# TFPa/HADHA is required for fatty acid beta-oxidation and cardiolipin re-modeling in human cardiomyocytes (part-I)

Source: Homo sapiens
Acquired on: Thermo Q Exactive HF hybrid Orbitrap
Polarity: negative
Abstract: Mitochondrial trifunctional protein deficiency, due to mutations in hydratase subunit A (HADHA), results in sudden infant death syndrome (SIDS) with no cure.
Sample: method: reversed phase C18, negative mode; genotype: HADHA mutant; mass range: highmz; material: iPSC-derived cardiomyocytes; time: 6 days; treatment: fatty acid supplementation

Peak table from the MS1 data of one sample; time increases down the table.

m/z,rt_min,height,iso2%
1253.3320,12.27,2.2e4,-
1664.5437,12.27,2.1e4,-
1261.0603,12.27,2.0e4,-
1437.1226,12.27,1.9e4,-
1616.2899,12.27,1.9e4,-
1447.1709,12.27,1.8e4,-
1316.3214,12.27,1.8e4,-
1579.1317,12.27,1.8e4,-
1323.0510,12.27,1.8e4,-
1278.3425,12.27,1.8e4,-
1413.1003,12.27,1.8e4,-
1603.7450,12.27,1.7e4,-
1217.2162,12.27,1.5e4,-
1371.3399,12.27,1.5e4,-
1720.3617,12.27,2.3e4,-
1353.9925,12.27,1.6e4,-
1339.3693,12.27,1.6e4,-
1364.0739,12.28,1.2e5,-
1295.0296,12.28,1.1e5,19
1445.1805,12.28,1.1e5,-
1668.3942,12.28,1.0e5,-
1229.9802,12.28,9.5e4,-
1643.7871,12.28,7.4e4,-
1231.9850,12.28,6.9e4,-
1391.0602,12.28,5.7e4,-
1320.0512,12.28,5.3e4,-
1403.1364,12.28,5.0e4,-
1480.1439,12.28,4.6e4,-
1362.0142,12.28,4.2e4,-
1523.1860,12.28,4.1e4,-
1546.2446,12.28,3.9e4,-
1343.1084,12.28,3.9e4,-
1702.3361,12.28,3.6e4,-
1436.1317,12.28,3.3e4,-
1252.3275,12.28,3.3e4,-
1223.9317,12.28,2.5e4,-
1380.4221,12.28,2.4e4,-
1337.3868,12.28,2.4e4,-
1463.3148,12.28,2.4e4,-
1298.0976,12.28,2.3e4,-
1270.2655,12.28,2.3e4,-
1425.1272,12.28,2.2e4,-
1644.3584,12.28,2.2e4,-
1299.0094,12.28,2.1e4,-
1213.2247,12.28,2.1e4,-
1216.2100,12.28,2.0e4,-
1301.3087,12.28,2.0e4,-
1228.2171,12.28,2.0e4,-
1581.3404,12.28,1.8e4,-
1549.2270,12.28,1.8e4,-
1345.1143,12.28,1.8e4,-
1327.3289,12.28,1.7e4,-
1610.2129,12.28,1.7e4,-
1601.1774,12.28,1.7e4,-
1525.1838,12.28,1.6e4,-
1358.3622,12.28,1.6e4,-
1244.2421,12.28,1.8e4,-
1372.3417,12.28,1.7e4,-
1433.1079,12.29,1.2e5,-
1230.9836,12.29,9.3e4,-
1410.1147,12.29,9.2e4,-
1666.3913,12.29,7.9e4,-
1402.1325,12.29,7.4e4,-
1238.0360,12.29,7.2e4,-
1629.7703,12.29,6.9e4,-
1260.0579,12.29,6.0e4,-
1642.7838,12.29,5.4e4,-
1477.1190,12.29,5.2e4,-
1446.1831,12.29,4.8e4,-
1613.2728,12.29,4.0e4,-
1280.3600,12.29,4.0e4,-
1615.7535,12.29,3.3e4,-
1452.1458,12.29,3.3e4,-
1703.3346,12.29,2.8e4,-
1322.0505,12.29,2.8e4,-
1547.2306,12.29,2.6e4,-
1339.0586,12.29,2.4e4,-
1727.3558,12.29,2.3e4,-
1580.1308,12.29,2.2e4,-
1565.2069,12.29,2.0e4,-
1489.2031,12.29,2.0e4,-
1598.1561,12.29,1.9e4,-
1722.3789,12.29,1.8e4,-
1540.1969,12.29,1.7e4,-
1487.0927,12.29,1.7e4,75
1485.0987,12.29,1.7e4,-
1302.3188,12.29,1.5e4,-
1375.1456,12.29,5.9e4,-
1316.0780,12.29,5.2e4,-
1266.3418,12.29,4.2e4,24
1392.0830,12.29,4.1e4,-
1306.3717,12.29,3.5e4,-
1382.0024,12.29,2.1e4,-
1558.1333,12.29,1.9e4,-
1301.0646,12.29,1.5e4,-
1285.2805,12.30,2.0e4,-
1241.2527,12.30,1.7e4,-
1272.2741,12.30,1.7e4,-
1426.1238,12.30,1.8e4,-
1488.3202,12.30,4.1e4,-
1504.2133,12.30,3.4e4,-
1318.0808,12.30,3.1e4,-
1369.0659,12.30,2.0e4,-
1425.0362,12.30,1.6e4,-
1498.3517,12.30,1.6e4,-
1487.3180,12.31,9.1e4,-
1497.3484,12.31,6.0e4,-
1512.3467,12.31,5.3e4,-
1281.3647,12.31,3.5e4,-
1232.9865,12.31,3.1e4,-
1208.2620,12.31,2.7e4,-
1393.0892,12.31,2.5e4,-
1286.2888,12.31,2.2e4,-
1240.2447,12.31,2.1e4,-
1422.4723,12.31,2.0e4,-
1254.2611,12.31,1.9e4,-
1400.4016,12.31,1.7e4,-
1340.0555,12.31,1.6e4,-
1502.1378,12.31,1.6e4,-
1245.2486,12.31,1.6e4,-
1392.4482,12.31,1.5e4,-
1227.2389,12.31,1.5e4,-
1378.4309,12.31,2.1e4,-
1370.3342,12.32,1.6e4,-
1420.4774,12.33,2.0e4,-
1504.1411,12.33,1.5e4,-
1644.7902,12.33,4.5e4,-
1308.3886,12.33,4.3e4,-
1672.8232,12.33,4.1e4,-
1322.4060,12.33,3.7e4,52
1571.3173,12.33,3.4e4,-
1348.4206,12.33,3.3e4,-
1417.1502,12.33,2.8e4,-
1294.3723,12.33,2.7e4,-
1546.1967,12.33,2.6e4,-
1547.2363,12.33,2.2e4,-
1656.7997,12.33,2.1e4,-
1250.3072,12.33,2.1e4,-
1284.2782,12.33,2.0e4,-
1299.2988,12.33,2.0e4,-
1258.2570,12.33,1.9e4,-
1320.3893,12.33,1.9e4,-
1313.3129,12.33,1.8e4,-
1631.7778,12.33,1.7e4,-
1393.4505,12.33,1.6e4,-
1255.2694,12.33,1.6e4,-
1364.4412,12.33,1.5e4,-
1576.4171,12.35,6.6e4,83
1251.3092,12.35,2.1e4,-
1562.4007,12.35,2.9e4,79
1362.4377,12.36,1.5e4,-
1337.4240,12.36,2.1e4,-
1201.2221,12.36,1.8e4,-
1424.0415,12.36,1.7e4,-
1314.3240,12.36,1.7e4,-
1297.3151,12.36,1.7e4,-
1283.2981,12.36,1.6e4,-
1228.2506,12.37,5.2e4,-
1214.2355,12.37,2.9e4,-
1340.3452,12.37,1.8e4,-
1354.3605,12.37,1.8e4,-
1212.2643,12.37,1.5e4,-
1498.5138,12.37,1.5e4,-
1685.8341,12.37,7.3e4,-
1670.8149,12.37,4.4e4,-
1390.4661,12.37,3.7e4,-
1293.3572,12.37,2.8e4,-
1351.4395,12.37,2.7e4,-
1505.1558,12.37,2.2e4,-
1722.3728,12.37,2.1e4,-
1226.2820,12.37,2.0e4,-
1463.5305,12.37,1.9e4,-
1326.3259,12.37,1.9e4,-
1673.8283,12.37,1.6e4,-
1404.4875,12.38,1.5e4,-
1336.4195,12.38,2.3e4,-
1242.2663,12.39,5.1e4,-
1686.8383,12.39,4.4e4,-
1220.2238,12.39,3.7e4,-
1684.4087,12.39,3.7e4,-
1392.4814,12.39,3.4e4,-
1867.5703,12.39,3.1e4,-
1687.4145,12.39,2.5e4,-
1324.3369,12.39,2.4e4,-
1645.4861,12.39,2.2e4,-
1240.3001,12.39,1.7e4,-
1355.3646,12.39,1.7e4,-
1757.4439,12.39,1.6e4,-
1557.3102,12.39,1.6e4,-
1980.1577,12.39,1.5e4,-
1256.2812,12.39,4.6e4,-
1684.8307,12.39,4.6e4,-
1364.4531,12.39,3.5e4,42
1350.4342,12.39,3.3e4,-
1206.2082,12.39,3.1e4,-
1657.8033,12.39,2.9e4,-
1378.4686,12.39,2.7e4,-
1698.8465,12.39,2.3e4,-
1342.3528,12.39,2.2e4,-
1615.2768,12.39,2.1e4,-
1279.3422,12.39,2.1e4,-
1368.3771,12.39,2.0e4,-
1744.3684,12.39,2.0e4,-
1370.3848,12.39,2.0e4,-
1817.4140,12.39,1.9e4,-
1506.5671,12.39,1.7e4,-
1292.3564,12.39,1.7e4,-
1705.3432,12.39,1.6e4,-
1549.6089,12.39,1.5e4,-
1506.1793,12.39,1.5e4,-
1799.4932,12.39,1.5e4,-
1270.2973,12.40,6.9e4,-
1406.5013,12.40,3.2e4,-
1254.3105,12.40,2.5e4,-
1352.1226,12.40,2.0e4,-
1383.3953,12.40,1.9e4,-
1269.3292,12.40,1.6e4,-
1202.2278,12.40,3.7e4,65
1249.2577,12.40,3.4e4,-
1432.5148,12.40,2.6e4,-
1547.2095,12.40,2.4e4,-
1234.2396,12.40,2.4e4,-
1851.5612,12.40,2.1e4,-
1379.4739,12.40,1.9e4,-
1369.3801,12.40,1.8e4,-
1338.3500,12.40,1.5e4,-
1334.4031,12.41,1.9e4,-
1726.3544,12.41,1.8e4,-
1219.2426,12.41,1.8e4,-
1548.6141,12.41,1.6e4,-
1405.4899,12.41,1.6e4,-
1248.2548,12.42,4.0e4,-
1420.5174,12.42,2.5e4,-
1235.2426,12.42,2.3e4,-
1425.4457,12.42,2.2e4,-
1282.3442,12.42,1.9e4,-
1866.5691,12.42,1.9e4,-
1335.4053,12.42,1.9e4,-
1268.3275,12.42,1.8e4,-
1447.5358,12.42,1.7e4,-
1329.3383,12.42,1.6e4,-
1366.3864,12.42,1.6e4,-
1980.6601,12.42,1.6e4,-
1468.4757,12.42,1.5e4,-
1487.2274,12.42,1.0e5,-
1312.3441,12.42,6.6e4,-
1284.3128,12.42,5.3e4,-
1244.2732,12.42,5.2e4,-
1216.2438,12.42,4.9e4,64
1712.8624,12.42,4.7e4,81
1272.3035,12.42,4.6e4,-
1726.8781,12.42,4.3e4,-
1728.8859,12.42,4.1e4,-
1849.5586,12.42,3.9e4,-
1230.2566,12.42,3.8e4,48
1434.5292,12.42,3.3e4,-
1612.2717,12.42,3.2e4,-
1262.2708,12.42,3.2e4,34
1699.8503,12.42,3.2e4,-
1407.5066,12.42,3.0e4,-
1670.3951,12.42,2.8e4,-
1547.2369,12.42,2.7e4,-
1475.5661,12.42,2.7e4,-
1531.2314,12.42,2.5e4,-
1296.3550,12.42,2.4e4,-
1588.2792,12.42,2.3e4,-
1704.3380,12.42,2.3e4,-
1869.5700,12.42,1.9e4,-
1411.4265,12.42,1.8e4,-
1371.3886,12.42,1.7e4,-
1834.4441,12.42,1.6e4,77
1591.2914,12.42,1.6e4,-
1338.3675,12.42,1.6e4,-
1438.4560,12.42,1.6e4,-
1397.4181,12.42,1.6e4,-
1298.3283,12.42,4.9e4,-
1624.3430,12.42,4.8e4,-
1448.5479,12.42,3.0e4,-
1546.1966,12.42,2.2e4,-
1747.3749,12.42,1.8e4,-
1468.4926,12.42,1.8e4,-
1357.3750,12.42,1.6e4,-
1363.4395,12.42,1.6e4,-
1540.5677,12.42,1.5e4,-
1727.8811,12.44,6.0e4,-
1474.5638,12.44,2.3e4,-
1313.3472,12.44,6.3e4,-
1258.2896,12.44,5.9e4,-
1326.3590,12.44,5.3e4,-
1245.2783,12.44,4.2e4,44
1290.3012,12.44,3.5e4,-
1476.5767,12.44,2.6e4,-
1276.2859,12.44,2.4e4,-
1261.2902,12.44,2.2e4,-
1310.3775,12.44,1.9e4,-
1426.4491,12.44,1.7e4,-
1380.4022,12.44,1.7e4,-
1408.4297,12.44,1.6e4,-
1324.3899,12.44,1.6e4,-
1304.3185,12.46,3.1e4,32
1848.5563,12.46,2.6e4,-
1352.4188,12.46,2.1e4,-
1740.8939,12.46,2.0e4,-
1316.3349,12.46,1.8e4,-
1467.4891,12.46,1.8e4,-
1453.4742,12.46,1.8e4,-
1481.5086,12.46,1.5e4,-
1354.3906,12.46,6.7e4,69
1286.3196,12.46,6.0e4,61
1327.3608,12.46,5.8e4,-
1300.3356,12.46,5.6e4,69
1755.9124,12.46,5.3e4,-
1368.4046,12.46,5.2e4,-
1314.3488,12.46,4.6e4,-
1340.3742,12.46,4.6e4,-
1259.2946,12.46,4.5e4,-
1338.4015,12.46,3.0e4,-
1273.3080,12.46,2.8e4,42
1490.5952,12.46,2.7e4,47
1449.5518,12.46,2.7e4,-
1590.2846,12.46,2.4e4,-
1318.3321,12.46,2.3e4,-
1362.2689,12.46,2.2e4,47
1548.2237,12.46,2.1e4,-
1331.3631,12.46,2.1e4,-
1516.6106,12.46,2.1e4,-
1477.5812,12.46,2.0e4,-
1505.1950,12.46,1.9e4,-
1495.5185,12.46,1.9e4,-
1212.3123,12.46,1.8e4,-
1462.5647,12.46,1.8e4,46
1728.3526,12.46,1.7e4,-
1377.4542,12.46,1.7e4,-
1409.4382,12.46,1.6e4,-
1440.4667,12.46,1.6e4,-
1628.3490,12.46,1.6e4,-
1502.1952,12.47,2.4e4,-
1701.3334,12.47,1.6e4,-
1831.9286,12.47,1.5e4,-
1504.6104,12.47,2.0e4,37
1437.4710,12.47,1.6e4,-
1366.4361,12.47,1.6e4,-
1319.3356,12.47,1.9e4,-
1419.5042,12.47,1.5e4,-
1240.3355,12.47,1.5e4,-
1332.3479,12.48,4.1e4,-
1450.4883,12.49,1.5e4,-
1396.4378,12.50,6.4e4,67
1369.4072,12.50,6.0e4,-
1328.3655,12.50,5.8e4,-
1410.4506,12.50,5.1e4,-
1382.4190,12.50,4.8e4,-
1768.9246,12.50,4.0e4,92
1754.9088,12.50,4.0e4,-
1756.9191,12.50,4.0e4,-
1346.3649,12.50,3.4e4,36
1315.3541,12.50,3.2e4,-
1380.4481,12.50,2.8e4,-
1360.3777,12.50,2.6e4,-
1254.3550,12.50,2.2e4,-
1783.9451,12.50,2.1e4,-
1532.6421,12.50,2.1e4,50
1394.4650,12.50,2.0e4,-
1558.6595,12.50,1.9e4,108
1536.5572,12.50,1.6e4,-
1742.9048,12.50,2.0e4,-
1509.5370,12.50,1.5e4,-
1342.3816,12.51,5.7e4,-
1439.4874,12.51,5.3e4,-
1411.4540,12.51,4.9e4,-
1394.2954,12.51,4.6e4,47
1425.4681,12.51,3.7e4,-
1330.3651,12.51,3.6e4,-
1375.3970,12.51,3.1e4,-
1281.3887,12.51,3.0e4,-
1389.4133,12.51,2.5e4,-
1380.2818,12.51,2.1e4,63
1310.4211,12.51,2.0e4,-
1361.3816,12.51,1.9e4,-
1600.7080,12.51,1.6e4,-
1424.4652,12.52,3.6e4,-
1374.3942,12.52,3.1e4,-
1796.9577,12.52,2.7e4,-
1370.4107,12.52,4.9e4,55
1438.4848,12.52,4.7e4,-
1384.4256,12.52,3.7e4,-
1357.3998,12.52,3.0e4,38
1388.4120,12.52,2.8e4,-
1408.4844,12.52,1.7e4,-
1574.6883,12.52,1.7e4,-
1602.7177,12.52,1.6e4,-
1344.3837,12.52,3.4e4,-
1399.4455,12.52,2.3e4,-
1422.4945,12.52,1.9e4,-
1402.4248,12.52,1.6e4,-
1400.4403,12.54,1.8e4,-
1797.9607,12.54,3.7e4,-
1452.4969,12.54,3.2e4,-
1386.4307,12.54,3.0e4,-
1416.4429,12.54,2.4e4,-
